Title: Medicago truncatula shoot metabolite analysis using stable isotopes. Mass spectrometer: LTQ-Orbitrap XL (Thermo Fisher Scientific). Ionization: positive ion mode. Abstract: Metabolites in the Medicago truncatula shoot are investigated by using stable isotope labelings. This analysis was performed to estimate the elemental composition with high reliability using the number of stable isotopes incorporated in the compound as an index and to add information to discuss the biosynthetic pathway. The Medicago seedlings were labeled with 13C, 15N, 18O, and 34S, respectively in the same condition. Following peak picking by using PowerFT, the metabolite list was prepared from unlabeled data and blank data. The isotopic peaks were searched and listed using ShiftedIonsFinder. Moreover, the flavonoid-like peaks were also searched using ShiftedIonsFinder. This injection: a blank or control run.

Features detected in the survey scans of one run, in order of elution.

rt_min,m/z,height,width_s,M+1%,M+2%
19.96,388.254,2.5e5,10,18,-
19.96,184.003,1.8e5,220,-,-
20.32,171.149,4.0e5,28,-,-
20.40,167.013,5.4e5,28,-,-
20.40,158.003,2.8e5,21,-,-
20.56,125.986,4.2e5,21,-,-
20.60,167.013,5.3e5,10,-,-
20.64,158.003,3.2e5,29,-,-
20.64,132.004,2.2e5,50,-,-
20.64,432.281,1.9e5,10,19,-
20.64,111.020,6.4e4,10,-,-
20.72,125.986,3.8e5,10,-,-
20.72,102.034,3.5e5,48,-,-
20.76,167.013,5.9e5,26,-,-
20.76,238.201,6.0e4,33,-,-
20.84,171.149,4.2e5,36,-,-
20.88,102.091,1.1e5,1705,-,-
20.88,193.144,7.3e4,59,9,-
20.92,215.126,8.0e4,40,9,-
21.03,171.149,4.2e5,16,-,-
21.03,125.986,4.1e5,26,-,-
21.15,167.013,5.6e5,14,-,-
21.19,195.088,1.0e6,102,-,-
21.19,476.307,1.5e5,9,-,-
21.43,125.986,4.1e5,26,-,-
21.47,132.004,2.0e5,43,-,-
21.47,270.634,4.2e4,9,-,-
21.67,102.034,3.6e5,10,-,-
21.71,520.333,1.3e5,10,25,-
21.79,102.034,3.4e5,22,-,-
21.87,195.088,9.8e5,9,-,-
21.87,125.986,4.0e5,19,-,-
21.87,132.004,2.6e5,48,-,-
21.87,262.636,4.6e4,7,-,-
21.91,199.181,1.1e5,1727,-,-
22.03,171.149,4.4e5,26,-,-
22.11,167.013,6.0e5,48,6,-
22.15,564.359,1.2e5,10,-,-
22.15,290.196,7.6e4,19,11,-
22.15,193.974,6.5e4,831,-,-
22.19,167.013,5.9e5,10,-,-
22.23,171.149,4.1e5,17,-,-
22.35,195.088,6.8e5,29,-,-
22.39,125.986,4.1e5,22,-,-
22.43,158.003,3.7e5,26,-,-
22.43,102.034,3.6e5,31,-,-
22.47,195.088,1.5e6,45,-,-
22.47,167.013,5.8e5,65,-,-
22.47,186.956,4.3e5,12,4,-
22.47,158.961,2.2e5,14,-,-
22.47,111.020,9.8e4,9,-,-
22.47,199.988,8.3e4,14,-,-
22.47,201.008,7.8e4,12,-,-
22.47,236.184,6.3e4,9,-,-
22.47,318.191,5.7e4,19,16,-
22.47,190.979,5.4e4,17,-,-
22.47,150.014,5.2e4,43,-,-
22.47,200.972,4.9e4,9,-,-
22.47,184.986,4.5e4,9,-,-
22.47,464.374,4.3e4,7,-,-
22.59,188.128,2.3e5,12,-,-
22.59,233.186,7.0e4,12,-,-
22.59,608.386,6.8e4,10,-,-
22.59,210.110,4.9e4,12,-,-
22.63,158.003,2.7e5,12,-,-
22.63,170.118,1.1e5,12,-,-
23.07,125.986,3.5e5,22,-,-
23.23,125.986,3.7e5,34,-,-
23.23,102.034,3.7e5,74,-,-
23.27,171.149,4.3e5,36,-,-
23.27,306.191,6.2e4,31,-,-
23.27,278.160,4.3e4,24,-,-
23.31,102.034,3.4e5,17,-,-
23.43,184.003,1.8e5,273,-,-
23.55,167.013,5.0e5,12,-,-
23.83,167.013,6.0e5,65,-,-
23.87,419.088,4.5e4,15,24,-
24.11,294.191,6.1e4,36,16,-
24.15,125.986,4.1e5,41,-,-
24.31,102.034,3.7e5,48,-,-
24.31,125.986,3.3e5,22,-,-
24.35,132.004,2.0e5,65,-,-
24.39,445.288,4.2e4,10,-,-
24.51,273.167,9.9e4,29,12,-
24.55,251.185,1.1e5,41,14,-
24.59,173.079,4.3e4,783,-,-
24.75,186.956,6.7e5,7,-,-
24.75,235.181,6.3e5,9,15,-
24.75,158.003,4.7e5,48,-,-
24.75,158.961,3.7e5,9,-,-
24.75,173.030,3.6e5,12,4,-
24.75,196.091,2.1e5,9,-,-
24.75,111.020,1.6e5,9,-,-
24.75,200.972,1.4e5,9,-,-
24.75,227.983,1.3e5,9,-,-
24.75,201.008,1.1e5,9,-,-
24.75,199.988,1.0e5,9,-,-
24.75,236.939,9.0e4,9,-,-
24.75,178.009,8.3e4,9,-,-
24.75,199.030,7.9e4,663,-,-
